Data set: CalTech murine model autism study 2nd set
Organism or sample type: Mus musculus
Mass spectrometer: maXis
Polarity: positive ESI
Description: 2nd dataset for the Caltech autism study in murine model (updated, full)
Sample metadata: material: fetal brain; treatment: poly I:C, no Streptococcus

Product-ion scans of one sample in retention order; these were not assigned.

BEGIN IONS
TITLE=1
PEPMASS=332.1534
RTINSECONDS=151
142.051 6
149.058 21
150.064 6
160.005 19
202.015 10
220.024 13
231.855 6
239.119 6
330.230 6
332.152 100
END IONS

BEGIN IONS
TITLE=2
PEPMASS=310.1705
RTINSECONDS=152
120.011 5
138.023 73
139.025 3
140.019 2
180.031 3
198.012 4
198.045 78
199.045 4
200.033 2
310.171 100
END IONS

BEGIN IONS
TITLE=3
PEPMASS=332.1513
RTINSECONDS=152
81.071 10
149.059 41
160.003 40
193.981 14
220.025 12
258.098 9
269.968 10
278.180 9
330.215 19
332.152 100
END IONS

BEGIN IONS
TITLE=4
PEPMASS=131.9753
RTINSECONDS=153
86.095 100
90.058 19
100.019 31
108.991 19
112.026 20
113.963 35
120.024 32
131.974 10
END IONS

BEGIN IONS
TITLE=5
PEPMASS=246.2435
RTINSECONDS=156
98.975 8
136.930 10
189.004 11
199.788 15
201.093 10
208.999 13
211.157 8
222.010 9
222.947 9
246.246 100
END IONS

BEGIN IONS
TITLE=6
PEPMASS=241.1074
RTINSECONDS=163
149.058 100
160.968 73
163.028 73
170.917 77
178.016 73
198.975 73
213.104 67
217.964 80
223.101 67
225.147 83
END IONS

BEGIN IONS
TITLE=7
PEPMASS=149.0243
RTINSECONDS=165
87.045 12
102.034 9
102.054 11
130.026 8
130.087 29
149.025 100
END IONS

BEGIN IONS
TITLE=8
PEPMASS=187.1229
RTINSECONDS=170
85.047 3
131.019 3
143.870 4
155.115 3
163.114 5
165.073 10
173.122 12
181.951 4
183.017 3
187.122 100
END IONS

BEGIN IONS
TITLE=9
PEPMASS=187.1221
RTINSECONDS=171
96.018 7
100.994 5
128.946 7
137.060 7
145.107 8
146.061 7
163.114 6
175.994 5
183.018 5
187.124 100
END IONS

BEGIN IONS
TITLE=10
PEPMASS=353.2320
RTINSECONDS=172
115.055 13
140.080 10
237.101 10
255.988 12
277.178 11
305.757 12
333.881 9
335.220 10
337.024 11
353.228 100
END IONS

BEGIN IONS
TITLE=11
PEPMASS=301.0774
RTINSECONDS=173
81.068 4
84.082 5
132.026 4
164.035 3
173.013 4
199.982 4
243.001 4
247.069 3
256.170 6
301.078 100
END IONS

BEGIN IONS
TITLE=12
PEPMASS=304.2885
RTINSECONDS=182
105.054 12
113.062 15
115.038 9
166.085 10
176.047 10
216.146 10
223.098 10
256.002 9
302.281 9
304.287 100
END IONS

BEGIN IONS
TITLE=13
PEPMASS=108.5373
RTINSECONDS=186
87.006 100
96.006 38
105.014 73
107.015 35
END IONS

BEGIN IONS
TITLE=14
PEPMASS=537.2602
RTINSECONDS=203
119.086 88
120.091 8
123.057 100
124.062 7
135.081 42
136.086 8
281.141 17
415.215 85
416.220 19
437.198 7
END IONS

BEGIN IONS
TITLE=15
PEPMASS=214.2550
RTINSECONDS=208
83.085 12
84.955 8
133.077 7
143.999 11
149.941 23
176.968 6
185.025 8
186.091 8
186.141 11
214.258 100
END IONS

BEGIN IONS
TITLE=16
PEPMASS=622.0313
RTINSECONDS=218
104.111 6
203.182 5
291.937 5
361.273 7
455.991 5
475.992 6
477.994 6
540.007 10
558.018 6
622.029 100
END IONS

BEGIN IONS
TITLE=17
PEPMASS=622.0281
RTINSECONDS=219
104.108 5
285.952 5
287.945 8
328.360 5
331.954 8
361.276 9
413.972 5
477.993 7
540.007 12
622.031 100
END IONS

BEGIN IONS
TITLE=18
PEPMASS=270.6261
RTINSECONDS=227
136.935 100
154.946 67
172.952 61
174.196 43
190.967 89
192.960 57
198.089 43
237.090 58
241.008 49
241.149 63
END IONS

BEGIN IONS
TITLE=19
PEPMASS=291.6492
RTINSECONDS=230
136.933 41
137.141 34
159.087 28
167.039 34
169.049 32
184.072 100
198.970 30
210.966 49
240.109 43
253.104 29
END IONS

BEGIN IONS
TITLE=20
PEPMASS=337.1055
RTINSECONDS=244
109.107 12
130.093 13
171.003 13
189.095 12
217.148 10
260.126 11
273.095 11
307.108 13
320.125 13
337.106 100
END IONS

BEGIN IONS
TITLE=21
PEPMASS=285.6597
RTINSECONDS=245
105.111 47
112.967 50
154.941 53
184.065 61
199.020 56
224.109 50
240.108 100
276.868 56
276.890 61
277.158 92
END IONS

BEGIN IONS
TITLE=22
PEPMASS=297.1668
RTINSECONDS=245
125.000 37
184.072 44
240.096 37
240.248 42
256.013 73
274.016 55
274.856 33
275.022 43
277.158 100
294.127 32
END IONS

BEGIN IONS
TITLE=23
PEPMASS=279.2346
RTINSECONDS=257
83.091 29
109.102 27
123.120 62
156.153 31
166.056 28
184.073 33
219.180 29
228.977 44
246.992 30
279.232 100
END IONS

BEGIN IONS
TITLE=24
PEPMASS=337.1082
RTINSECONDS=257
139.150 9
164.969 9
175.973 9
237.895 9
257.853 10
320.171 10
324.198 10
335.178 10
335.227 16
337.104 100
END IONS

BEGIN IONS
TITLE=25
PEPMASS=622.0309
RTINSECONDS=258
104.108 18
186.971 6
289.947 7
299.146 6
343.195 5
413.989 9
455.986 6
475.994 6
619.368 13
622.032 100
END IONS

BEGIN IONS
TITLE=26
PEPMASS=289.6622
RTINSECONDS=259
93.048 23
136.126 24
148.104 24
184.077 55
206.929 32
228.975 27
235.992 26
240.099 100
256.001 50
272.200 34
END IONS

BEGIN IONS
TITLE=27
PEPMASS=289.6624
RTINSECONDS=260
146.074 45
165.110 71
180.960 40
184.073 83
214.941 44
231.256 60
240.097 100
256.003 50
272.145 48
274.013 49
END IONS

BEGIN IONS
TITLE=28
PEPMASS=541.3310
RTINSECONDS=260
104.107 64
198.973 8
339.287 11
475.213 10
485.263 100
486.266 17
504.365 9
507.493 9
508.012 9
541.330 63
END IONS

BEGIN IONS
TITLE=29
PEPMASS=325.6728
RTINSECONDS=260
79.054 20
83.088 19
104.108 32
158.039 36
165.168 22
167.042 22
180.958 26
184.073 97
281.178 21
290.166 100
END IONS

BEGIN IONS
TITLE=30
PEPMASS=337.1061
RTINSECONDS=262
113.137 54
135.114 46
143.110 47
161.095 100
166.979 54
198.002 58
264.991 46
281.250 56
296.133 51
335.180 93
END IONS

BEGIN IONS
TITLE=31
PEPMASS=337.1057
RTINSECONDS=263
96.088 8
122.035 7
133.069 7
150.008 7
159.001 8
222.957 9
259.212 9
319.184 10
331.220 9
337.105 100
END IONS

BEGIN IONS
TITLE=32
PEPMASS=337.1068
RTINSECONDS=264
95.084 13
132.990 16
204.094 12
231.989 20
266.987 13
290.146 14
299.154 16
303.111 13
335.165 15
337.105 100
END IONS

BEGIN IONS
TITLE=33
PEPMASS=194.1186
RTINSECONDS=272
105.994 5
131.000 9
135.048 20
140.050 11
157.037 4
165.013 12
170.977 5
194.121 100
END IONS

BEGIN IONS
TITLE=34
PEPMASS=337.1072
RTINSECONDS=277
187.021 11
193.081 11
202.139 14
279.242 13
304.990 13
314.907 16
315.161 12
335.130 81
335.188 14
337.106 100
END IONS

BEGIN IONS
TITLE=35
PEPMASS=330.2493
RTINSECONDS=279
89.896 8
97.100 24
112.993 8
162.070 9
167.027 8
226.254 21
227.263 8
241.006 15
285.257 10
330.246 100
END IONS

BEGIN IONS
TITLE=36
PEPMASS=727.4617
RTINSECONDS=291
184.072 15
214.123 3
259.117 4
274.097 4
335.101 3
639.285 6
640.239 3
641.360 6
724.525 3
727.462 100
END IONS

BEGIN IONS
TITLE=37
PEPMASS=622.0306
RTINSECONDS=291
245.934 7
246.919 6
265.010 10
283.022 20
341.305 21
443.257 9
540.003 7
619.372 6
620.375 7
622.033 100
END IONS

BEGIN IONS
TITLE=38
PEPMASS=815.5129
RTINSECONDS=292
123.120 3
133.088 4
184.073 3
248.210 3
419.180 5
729.404 3
811.556 11
812.590 3
813.557 3
815.513 100
END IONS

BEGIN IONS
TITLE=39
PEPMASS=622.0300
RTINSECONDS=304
184.073 13
274.095 6
341.311 6
413.992 4
450.188 6
466.136 4
496.259 4
540.025 12
620.418 4
622.025 100
END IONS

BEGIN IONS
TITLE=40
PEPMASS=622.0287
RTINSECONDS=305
184.075 5
245.934 9
293.137 6
317.127 5
324.197 5
329.964 7
393.972 6
413.979 6
564.263 5
622.028 100
END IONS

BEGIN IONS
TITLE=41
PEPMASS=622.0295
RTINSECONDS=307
184.075 8
254.931 5
290.009 5
329.964 5
348.126 4
441.316 5
455.995 5
532.924 5
540.007 20
622.030 100
END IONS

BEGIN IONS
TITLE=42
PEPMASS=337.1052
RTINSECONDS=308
127.109 10
145.076 9
147.119 13
236.868 11
259.319 11
261.088 11
296.187 11
309.707 10
335.213 11
337.103 100
END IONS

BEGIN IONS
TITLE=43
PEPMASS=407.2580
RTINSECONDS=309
112.999 20
120.069 8
129.043 8
169.029 100
177.108 13
239.148 9
277.221 9
331.220 14
395.761 9
407.255 18
END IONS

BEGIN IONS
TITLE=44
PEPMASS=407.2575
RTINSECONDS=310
86.096 11
112.995 14
113.011 12
169.026 100
240.117 12
275.152 9
343.196 10
349.233 21
367.204 12
405.165 12
END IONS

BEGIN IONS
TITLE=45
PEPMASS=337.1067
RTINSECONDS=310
97.104 22
110.108 18
134.110 15
153.171 17
193.163 14
221.197 17
246.234 18
271.129 13
304.088 13
337.103 100
END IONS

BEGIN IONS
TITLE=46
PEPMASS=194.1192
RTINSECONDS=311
119.069 6
121.957 14
134.888 6
137.065 7
149.014 12
169.998 4
172.103 20
180.012 14
194.122 100
END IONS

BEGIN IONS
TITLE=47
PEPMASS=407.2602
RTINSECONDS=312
113.000 32
167.100 13
169.029 100
170.032 14
192.079 11
271.063 11
310.099 12
316.978 12
331.215 15
394.022 13
END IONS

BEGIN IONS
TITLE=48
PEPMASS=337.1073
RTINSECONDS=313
83.086 8
95.087 8
145.100 9
167.135 8
178.164 9
189.025 10
191.058 8
245.223 8
306.113 9
337.109 100
END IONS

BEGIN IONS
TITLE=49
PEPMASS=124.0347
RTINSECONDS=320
78.038 100
80.051 80
84.960 80
95.061 55
113.967 42
END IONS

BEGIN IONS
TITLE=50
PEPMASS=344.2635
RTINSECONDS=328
163.077 25
191.117 14
240.266 17
254.959 18
284.267 15
287.975 22
312.111 18
330.019 15
342.339 36
344.263 100
END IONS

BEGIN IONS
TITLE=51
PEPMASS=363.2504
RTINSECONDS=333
142.986 11
234.020 7
246.149 7
288.346 13
298.048 7
314.048 10
314.111 8
338.657 8
338.997 8
363.251 100
END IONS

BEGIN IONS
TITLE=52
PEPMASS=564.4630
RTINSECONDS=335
270.283 12
286.087 6
321.206 10
399.772 9
411.235 6
478.331 7
547.930 6
561.326 7
562.315 7
564.459 100
END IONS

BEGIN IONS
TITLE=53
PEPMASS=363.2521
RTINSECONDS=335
95.083 16
104.105 16
130.935 13
189.135 15
236.883 14
290.100 15
296.039 16
307.261 13
310.180 19
363.252 100
END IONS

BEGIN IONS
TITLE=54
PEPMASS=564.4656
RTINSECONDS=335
89.058 8
175.108 7
225.126 7
270.282 12
392.290 8
404.985 7
437.140 8
523.966 7
561.344 9
564.460 100
END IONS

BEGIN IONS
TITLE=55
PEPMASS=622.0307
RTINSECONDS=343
245.944 5
267.952 4
274.111 4
415.963 4
475.990 4
540.016 9
619.358 4
619.438 26
620.434 13
622.027 100
END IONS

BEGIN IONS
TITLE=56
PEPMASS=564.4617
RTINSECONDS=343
203.109 7
265.146 5
270.280 23
271.263 5
313.215 6
321.207 19
478.331 11
546.465 5
561.337 6
564.464 100
END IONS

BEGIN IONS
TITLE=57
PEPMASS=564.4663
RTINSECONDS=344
176.110 3
265.149 3
270.282 26
321.205 8
322.215 4
478.342 5
505.360 3
546.439 4
562.363 3
564.463 100
END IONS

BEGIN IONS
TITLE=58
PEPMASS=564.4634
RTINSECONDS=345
175.111 9
270.283 23
321.213 10
343.190 3
361.199 4
397.770 3
410.754 4
478.326 5
562.388 3
564.465 100
END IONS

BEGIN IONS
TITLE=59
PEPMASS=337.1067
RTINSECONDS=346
97.031 9
134.012 9
145.904 8
171.041 10
191.149 9
248.012 14
269.033 10
320.274 8
331.280 9
337.105 100
END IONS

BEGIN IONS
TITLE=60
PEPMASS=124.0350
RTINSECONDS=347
78.035 72
80.047 75
82.065 63
96.044 100
102.972 72
END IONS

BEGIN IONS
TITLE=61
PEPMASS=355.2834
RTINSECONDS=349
111.118 7
121.107 11
161.064 7
161.136 7
184.070 8
263.238 15
271.018 7
287.240 7
332.303 11
355.286 100
END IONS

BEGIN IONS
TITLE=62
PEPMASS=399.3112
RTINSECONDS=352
272.152 18
273.187 15
310.056 14
321.195 15
331.215 51
339.224 42
377.906 21
383.282 17
388.219 17
399.311 100
END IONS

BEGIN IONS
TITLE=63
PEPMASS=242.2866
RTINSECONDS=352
111.119 7
133.098 6
167.042 5
175.077 11
238.940 9
242.283 100
END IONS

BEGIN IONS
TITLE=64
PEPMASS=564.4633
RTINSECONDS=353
209.085 3
270.281 27
271.285 5
289.297 3
321.203 6
322.217 5
410.764 7
478.330 4
547.268 4
564.463 100
END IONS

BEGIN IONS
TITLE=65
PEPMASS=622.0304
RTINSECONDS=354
167.039 5
168.067 4
225.931 4
269.934 6
393.956 5
413.983 6
475.994 5
539.999 10
619.444 7
622.029 100
END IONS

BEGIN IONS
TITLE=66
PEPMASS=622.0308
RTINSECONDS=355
204.970 4
245.943 5
313.216 5
329.958 6
331.950 5
351.961 9
393.977 6
540.011 6
558.023 11
622.028 100
END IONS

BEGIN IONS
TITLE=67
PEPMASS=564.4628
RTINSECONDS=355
209.062 3
270.281 37
271.288 6
321.202 4
322.215 4
343.197 6
411.267 3
478.340 4
561.333 3
564.464 100
END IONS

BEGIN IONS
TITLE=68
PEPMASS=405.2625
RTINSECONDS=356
85.066 6
96.091 6
258.849 6
272.161 6
317.187 6
343.207 13
344.197 9
387.248 13
403.743 14
405.262 100
END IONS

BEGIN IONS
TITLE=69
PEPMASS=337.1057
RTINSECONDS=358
123.054 9
222.999 9
242.105 9
272.939 11
307.040 14
309.837 17
317.275 10
318.102 12
335.257 17
337.107 100
END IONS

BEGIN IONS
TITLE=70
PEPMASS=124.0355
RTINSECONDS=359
83.059 100
97.990 96
END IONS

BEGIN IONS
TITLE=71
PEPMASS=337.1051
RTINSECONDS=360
131.083 12
188.998 14
195.005 10
204.032 17
207.122 10
222.064 11
222.128 10
330.310 9
330.913 9
337.106 100
END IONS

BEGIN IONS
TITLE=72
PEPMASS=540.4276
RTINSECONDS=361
169.088 24
197.083 18
198.083 15
270.280 93
271.282 15
323.184 8
408.801 10
450.304 11
497.081 9
540.420 100
END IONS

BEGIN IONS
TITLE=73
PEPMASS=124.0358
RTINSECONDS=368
80.050 76
102.953 100
113.024 63
END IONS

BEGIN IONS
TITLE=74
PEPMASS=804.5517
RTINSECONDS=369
146.982 20
184.052 9
184.075 100
185.078 10
450.297 10
621.491 34
622.488 13
745.489 27
746.490 10
804.547 68
END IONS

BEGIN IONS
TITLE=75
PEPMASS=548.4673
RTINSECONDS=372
159.005 3
163.116 3
219.176 21
220.182 13
259.177 3
270.281 29
396.230 3
459.220 3
546.443 3
548.467 100
END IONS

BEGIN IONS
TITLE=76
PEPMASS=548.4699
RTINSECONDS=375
219.174 18
220.178 5
270.279 42
271.288 3
419.265 7
419.772 4
450.304 4
478.330 4
537.022 4
548.464 100
END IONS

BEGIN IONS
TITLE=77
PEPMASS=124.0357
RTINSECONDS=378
78.035 96
80.049 82
90.949 96
111.000 100
END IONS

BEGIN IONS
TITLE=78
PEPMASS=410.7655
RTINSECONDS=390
195.119 31
303.187 16
343.195 100
344.197 23
361.206 63
362.207 15
367.191 22
381.751 37
408.317 17
410.765 68
END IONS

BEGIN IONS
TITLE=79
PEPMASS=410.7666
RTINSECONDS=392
163.013 22
184.077 19
331.229 29
339.228 27
343.193 100
344.198 22
361.208 79
367.189 18
381.761 18
410.764 81
END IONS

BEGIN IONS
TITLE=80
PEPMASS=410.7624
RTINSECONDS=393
184.076 21
303.189 26
331.221 22
339.207 17
343.202 100
344.201 30
347.177 15
361.211 69
367.195 17
410.766 47
END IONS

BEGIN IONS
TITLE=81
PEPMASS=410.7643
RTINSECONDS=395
163.018 16
176.044 16
184.076 20
313.206 20
343.196 100
357.239 16
361.209 100
362.209 13
381.771 23
410.764 85
END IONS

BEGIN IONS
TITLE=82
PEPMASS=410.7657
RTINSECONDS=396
86.098 12
163.016 17
171.027 14
184.074 13
331.226 34
343.200 100
344.204 23
361.204 28
381.750 18
410.762 77
END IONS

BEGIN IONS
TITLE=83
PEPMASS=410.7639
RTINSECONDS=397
86.097 15
184.069 20
240.239 10
303.178 13
331.217 26
333.240 10
337.205 13
339.227 11
343.195 100
361.201 79
END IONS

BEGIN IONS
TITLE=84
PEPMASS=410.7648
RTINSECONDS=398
163.018 40
184.073 16
240.103 24
313.220 18
331.220 38
343.195 100
361.204 43
381.754 34
396.281 15
410.761 82
END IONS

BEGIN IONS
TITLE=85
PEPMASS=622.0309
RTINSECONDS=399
212.928 5
289.940 6
393.973 7
455.974 6
477.989 5
540.011 10
577.919 7
619.370 7
620.396 6
622.031 100
END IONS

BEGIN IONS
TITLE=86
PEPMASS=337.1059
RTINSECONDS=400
180.221 13
229.001 16
269.950 14
275.025 14
296.134 17
306.222 13
319.272 11
335.162 12
335.212 12
337.102 100
END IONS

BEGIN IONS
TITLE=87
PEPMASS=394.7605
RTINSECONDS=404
285.180 16
295.207 17
303.184 98
307.173 14
313.208 28
331.217 100
372.744 49
373.256 16
381.757 85
382.254 15
END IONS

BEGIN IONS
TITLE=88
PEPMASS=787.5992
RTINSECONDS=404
125.000 3
184.075 100
185.078 17
186.080 3
599.511 1
605.554 1
783.574 16
784.575 16
785.583 4
787.607 9
END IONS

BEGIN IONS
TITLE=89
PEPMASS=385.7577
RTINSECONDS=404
163.024 22
184.077 24
303.186 100
311.192 73
329.197 58
331.214 81
339.220 30
357.242 36
373.762 49
385.756 57
END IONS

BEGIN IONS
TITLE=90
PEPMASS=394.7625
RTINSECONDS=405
86.094 22
303.184 64
313.204 20
321.193 12
331.215 100
332.219 13
349.231 20
372.751 54
381.756 78
382.251 24
END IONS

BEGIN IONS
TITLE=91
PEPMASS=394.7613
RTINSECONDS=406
163.018 29
285.181 29
303.184 100
304.189 28
313.205 48
331.218 93
332.224 16
381.754 51
382.249 26
391.266 17
END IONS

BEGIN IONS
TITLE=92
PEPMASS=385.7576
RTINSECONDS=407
303.182 26
311.192 36
313.203 34
329.203 47
331.216 100
332.215 29
339.229 43
357.233 21
383.289 36
385.756 28
END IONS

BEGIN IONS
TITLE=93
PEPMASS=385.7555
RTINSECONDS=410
163.020 37
303.187 27
311.197 39
312.197 29
313.205 52
329.200 61
331.218 100
332.224 27
339.221 31
357.236 28
END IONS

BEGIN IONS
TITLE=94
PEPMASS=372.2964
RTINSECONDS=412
193.200 12
268.303 29
285.174 13
303.181 39
309.090 13
311.305 15
314.204 13
331.220 27
349.226 29
372.292 100
END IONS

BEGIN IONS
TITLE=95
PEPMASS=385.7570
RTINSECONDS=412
125.001 27
303.188 48
311.196 57
313.208 53
329.204 72
331.220 100
339.227 27
383.278 27
384.220 38
385.758 25
END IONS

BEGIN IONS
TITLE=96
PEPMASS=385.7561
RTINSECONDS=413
86.098 33
125.001 35
184.076 24
311.192 87
313.206 43
329.201 61
331.216 100
339.226 54
357.236 40
384.205 24
END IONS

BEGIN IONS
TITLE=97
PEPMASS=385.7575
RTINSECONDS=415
125.001 21
303.185 38
311.194 36
312.198 22
313.206 46
329.202 50
331.218 100
332.221 42
339.220 34
385.758 61
END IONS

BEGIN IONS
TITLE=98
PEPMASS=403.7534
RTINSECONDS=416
285.178 35
303.178 41
311.193 85
330.217 43
331.224 100
343.197 79
361.226 37
381.765 35
390.746 29
395.256 44
END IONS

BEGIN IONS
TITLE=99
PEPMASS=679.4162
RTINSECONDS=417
151.108 2
184.075 10
219.175 8
267.123 3
386.267 3
401.232 3
484.863 2
546.359 3
677.422 9
679.420 100
END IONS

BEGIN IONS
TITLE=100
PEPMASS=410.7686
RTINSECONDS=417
86.095 28
149.106 13
184.076 17
311.196 18
331.213 21
339.233 13
343.194 100
344.200 21
361.201 27
410.763 61
END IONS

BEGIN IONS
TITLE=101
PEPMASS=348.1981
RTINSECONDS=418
119.083 9
135.083 10
203.147 17
219.177 81
220.182 23
239.917 7
335.102 13
335.151 56
346.237 6
348.197 100
END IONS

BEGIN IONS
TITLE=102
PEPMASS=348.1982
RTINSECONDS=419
113.062 8
161.136 8
219.175 100
297.101 8
317.143 14
335.081 8
335.156 43
336.162 11
341.305 9
348.198 80
END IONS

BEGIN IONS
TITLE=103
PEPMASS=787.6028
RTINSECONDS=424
125.002 4
184.074 100
185.077 11
186.079 3
605.550 1
783.575 15
784.576 9
785.576 3
787.607 8
END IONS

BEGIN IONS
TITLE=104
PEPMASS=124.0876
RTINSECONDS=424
96.035 18
124.088 100
END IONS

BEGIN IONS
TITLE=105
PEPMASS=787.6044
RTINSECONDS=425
124.999 4
146.986 1
184.075 100
185.077 11
186.078 4
783.576 13
784.507 1
784.586 11
785.585 2
787.594 9
END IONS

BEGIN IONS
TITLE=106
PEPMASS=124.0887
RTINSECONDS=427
116.973 18
124.085 100
END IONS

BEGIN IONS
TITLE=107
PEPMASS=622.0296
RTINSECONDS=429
244.926 7
245.941 10
288.936 10
332.940 9
393.970 8
413.978 19
540.007 11
558.025 8
573.569 7
622.030 100
END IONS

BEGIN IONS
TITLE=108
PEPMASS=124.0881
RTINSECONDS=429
123.055 100
123.963 5
124.054 9
124.088 35
END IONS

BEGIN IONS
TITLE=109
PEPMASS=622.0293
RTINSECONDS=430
148.958 7
184.074 7
204.093 7
210.923 7
430.134 7
457.992 14
540.005 11
619.369 9
619.422 8
622.032 100
END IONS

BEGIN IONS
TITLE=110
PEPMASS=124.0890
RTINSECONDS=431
80.054 38
84.961 13
108.042 20
124.086 100
END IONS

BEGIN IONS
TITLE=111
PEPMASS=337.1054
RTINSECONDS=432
213.102 10
232.967 7
274.982 7
277.273 9
303.182 11
335.160 7
335.238 7
337.107 100
END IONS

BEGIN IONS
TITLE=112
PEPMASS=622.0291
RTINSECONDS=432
125.002 8
220.954 6
245.943 6
290.925 6
311.953 7
351.962 8
477.995 6
540.010 10
558.015 8
622.033 100
END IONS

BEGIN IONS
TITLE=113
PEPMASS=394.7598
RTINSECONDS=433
125.002 21
285.173 32
303.185 100
331.183 31
331.218 45
367.211 22
372.753 32
373.258 24
381.752 47
382.260 32
END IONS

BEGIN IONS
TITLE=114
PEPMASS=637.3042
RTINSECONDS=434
88.874 8
147.121 12
337.029 15
393.089 18
394.758 8
478.335 11
525.189 19
581.242 50
582.246 14
637.305 100
END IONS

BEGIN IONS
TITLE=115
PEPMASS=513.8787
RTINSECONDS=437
311.199 43
313.201 39
329.202 36
331.215 74
385.760 97
386.260 86
394.765 100
395.267 55
476.312 64
478.332 65
END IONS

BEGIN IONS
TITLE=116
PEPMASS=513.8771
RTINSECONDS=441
311.194 27
313.204 21
329.201 27
331.217 71
385.758 83
386.262 33
394.764 100
395.262 26
476.316 37
478.332 33
END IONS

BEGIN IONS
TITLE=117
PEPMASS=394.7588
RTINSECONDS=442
285.170 34
314.211 22
326.174 16
331.219 100
332.217 23
349.182 24
372.245 16
373.248 20
382.269 16
392.795 23
END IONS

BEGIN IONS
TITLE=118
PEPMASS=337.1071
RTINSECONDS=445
207.078 10
231.050 8
244.996 7
275.007 9
307.912 9
314.180 8
331.218 17
335.218 13
335.297 8
337.110 100
END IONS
